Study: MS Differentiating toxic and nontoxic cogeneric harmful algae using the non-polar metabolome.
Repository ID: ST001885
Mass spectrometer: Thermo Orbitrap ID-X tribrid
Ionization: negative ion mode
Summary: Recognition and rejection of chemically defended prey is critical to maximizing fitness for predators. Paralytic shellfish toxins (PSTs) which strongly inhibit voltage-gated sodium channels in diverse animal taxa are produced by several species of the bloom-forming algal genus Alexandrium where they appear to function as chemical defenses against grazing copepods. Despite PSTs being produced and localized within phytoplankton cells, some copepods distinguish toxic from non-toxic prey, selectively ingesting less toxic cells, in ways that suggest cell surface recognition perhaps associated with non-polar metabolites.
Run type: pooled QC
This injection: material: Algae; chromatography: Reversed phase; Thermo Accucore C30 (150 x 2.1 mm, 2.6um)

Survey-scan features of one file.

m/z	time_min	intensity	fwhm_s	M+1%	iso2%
1565.932	7.18	1.5e5	3	118	61
1973.482	7.19	2.2e5	4	192	-
1108.854	7.22	1.2e5	4	81	-
1465.900	7.24	4.5e5	4	86	41
1624.151	7.27	4.4e5	3	108	67
1357.912	7.27	3.1e5	4	80	41
1433.944	7.28	1.3e5	3	103	51
1082.838	7.29	2.1e5	8	68	24
1113.783	7.29	1.6e5	4	71	32
1139.799	7.31	1.4e5	4	64	-
1062.820	7.35	2.2e5	3	59	31
1371.055	7.35	1.2e5	4	84	48
248.961	7.40	3.8e5	16	-	-
1485.975	7.41	5.1e5	4	108	52
231.932	7.44	1.5e5	6	-	-
1569.979	7.45	1.2e5	6	93	63
1588.085	7.48	1.6e5	4	89	59
1411.959	7.50	3.9e5	4	94	52
1453.931	7.50	2.3e5	4	114	56
880.741	7.53	2.1e5	4	72	-
1488.054	7.54	1.7e5	4	105	50
1514.069	7.55	1.5e5	5	111	47
1477.145	7.61	1.7e5	4	98	65
1435.992	7.64	3.4e5	4	91	55
1019.845	7.70	2.7e5	4	58	23
1616.116	7.70	2.1e5	4	120	58
1439.990	7.71	2.4e5	4	96	57
995.735	7.74	2.2e5	5	71	-
257.052	7.76	1.2e5	8	-	-
1516.086	7.79	4.2e5	4	92	52
1542.101	7.79	1.4e5	6	100	50
384.935	7.85	1.3e5	4	-	-
1427.997	7.86	1.2e5	4	95	39
921.720	7.92	2.1e5	4	71	25
895.704	7.92	1.2e5	4	61	-
747.609	7.95	2.2e5	3	51	-
1644.170	8.04	1.7e5	5	108	61
1545.119	8.05	1.5e5	4	33	-
1456.029	8.10	2.0e5	4	72	38
276.992	8.17	1.2e5	94	-	-
452.923	8.20	1.7e5	4	-	-
384.935	8.21	1.5e5	11	-	-
323.013	8.24	1.7e5	125	-	-
387.026	8.25	1.3e5	146	-	-
949.751	8.26	2.6e5	5	67	24
437.043	8.26	1.2e5	8	-	-
405.071	8.28	1.8e5	7	-	-
257.052	8.29	3.0e5	7	-	-
479.091	8.29	1.8e5	8	-	-
452.923	8.39	2.9e5	4	-	-
520.911	8.39	1.6e5	4	-	-
158.975	8.39	1.3e5	7	-	-
384.935	8.40	2.7e5	6	-	-
593.082	8.40	1.3e5	8	-	-
259.002	8.44	1.6e5	103	-	-
257.052	8.45	2.1e5	8	-	-
875.735	8.45	1.3e5	4	63	-
943.761	8.51	6.4e5	5	64	22
419.032	8.52	1.4e5	86	-	-
845.598	8.55	2.3e5	3	-	-
291.008	8.56	1.5e5	173	-	-
569.022	8.58	1.3e5	97	-	-
341.145	8.60	1.4e5	23	-	-
452.923	8.80	4.3e5	7	9	-
520.911	8.80	1.7e5	7	-	-
158.975	8.80	1.5e5	17	-	-
384.935	8.81	3.8e5	9	-	-
588.897	8.81	1.3e5	6	-	-
226.995	8.85	1.3e5	50	-	-
180.973	8.86	3.9e5	11	-	-
299.099	8.87	8.2e5	9	11	7
345.104	8.87	4.2e5	7	13	7
257.052	8.87	2.4e5	7	-	-
479.091	8.87	1.8e5	8	23	-
903.766	8.87	1.4e5	4	59	-
174.956	8.92	1.3e5	85	-	-
384.935	8.97	4.7e5	20	-	-
316.948	8.97	4.1e5	52	-	-
588.897	9.02	2.4e5	8	-	-
391.001	9.02	1.6e5	166	-	-
452.923	9.03	4.9e5	19	8	-
520.911	9.03	3.0e5	18	-	-
158.975	9.04	1.9e5	19	-	-
374.906	9.07	1.2e5	19	-	-
308.998	9.12	1.5e5	157	-	-
442.894	9.15	1.6e5	17	-	-
341.004	9.18	1.7e5	179	-	-
519.027	9.18	1.4e5	110	-	-
510.882	9.18	1.3e5	8	-	-
437.023	9.21	1.5e5	150	-	-
355.019	9.26	1.6e5	157	-	-
373.010	9.28	1.9e5	166	-	-
479.091	9.29	1.4e5	7	-	-
473.005	9.31	1.2e5	157	-	-
565.047	9.65	1.3e5	41	-	-
405.017	9.66	1.7e5	164	-	-
551.037	9.66	1.3e5	6	-	-
423.007	9.69	1.7e5	160	-	-
487.020	9.70	1.6e5	173	-	-
455.014	9.80	1.7e5	154	-	-
537.018	9.82	1.2e5	169	-	-
551.037	9.83	1.4e5	18	-	-
505.011	9.86	1.4e5	51	-	-
593.082	9.88	2.1e5	39	-	-
1765.951	9.88	1.2e5	63	-	-
192.989	9.90	1.5e5	170	-	-
358.994	9.91	1.3e5	51	-	-
469.030	9.99	1.6e5	27	-	-
218.989	10.58	1.2e5	116	-	-
500.853	10.83	1.4e5	32	-	-
248.961	10.89	4.7e5	12	-	-
442.894	11.03	3.0e5	100	-	-
580.865	11.03	1.4e5	86	-	-
636.827	11.06	1.5e5	81	-	-
716.841	11.14	1.3e5	54	-	-
704.815	11.17	1.5e5	79	-	-
374.906	11.22	2.0e5	101	-	-
512.879	11.29	1.4e5	79	-	-
568.839	11.31	1.3e5	87	-	-
306.919	11.33	1.9e5	85	-	-
578.868	11.44	3.8e5	87	-	-
772.802	11.45	1.4e5	78	-	-
648.853	11.49	1.5e5	61	-	-
510.882	11.63	3.8e5	96	-	-
646.856	11.63	3.8e5	89	-	-
782.831	11.66	3.4e5	71	-	-
714.844	11.68	3.8e5	75	14	-
850.819	11.70	2.4e5	70	-	-
918.806	11.70	2.2e5	12	-	-
986.794	11.70	1.6e5	7	-	-
719.858	11.70	1.2e5	7	-	-
928.835	11.73	6.8e5	7	-	-
1064.810	11.73	3.2e5	6	25	-
1132.798	11.73	2.7e5	6	24	-
1200.786	11.73	2.0e5	5	-	-
589.901	11.73	1.8e5	9	-	-
308.998	11.73	1.5e5	14	-	-
259.002	11.73	1.5e5	10	-	-
793.863	11.73	1.4e5	9	-	-
355.019	11.74	1.4e5	11	-	-
453.927	11.74	1.3e5	10	-	-
844.595	11.75	2.7e5	3	-	-
811.464	11.75	2.1e5	3	-	-
455.014	11.75	1.8e5	8	-	-
341.004	11.75	1.8e5	11	-	-
226.995	11.75	1.4e5	10	-	-
429.267	11.75	1.2e5	3	-	-
996.823	11.75	4.8e5	7	-	-
758.866	11.75	3.2e5	6	15	-
826.854	11.75	2.8e5	6	-	-
894.841	11.75	2.6e5	6	-	-
962.829	11.75	1.8e5	6	-	-
1098.804	11.75	1.7e5	4	-	-
725.876	11.75	1.7e5	7	47	-
1030.817	11.75	1.6e5	6	-	-
423.007	11.75	1.4e5	9	-	-
387.026	11.75	1.3e5	9	-	-
180.973	11.76	3.2e5	8	-	-
690.879	11.76	2.4e5	7	-	-
391.001	11.76	1.8e5	12	-	-
1166.792	11.76	1.6e5	5	-	-
345.104	11.76	1.3e5	8	-	-
276.992	11.76	1.2e5	11	-	-
291.008	11.77	1.5e5	11	-	-
594.854	11.83	1.3e5	4	-	-
158.975	11.85	7.6e5	9	3	3
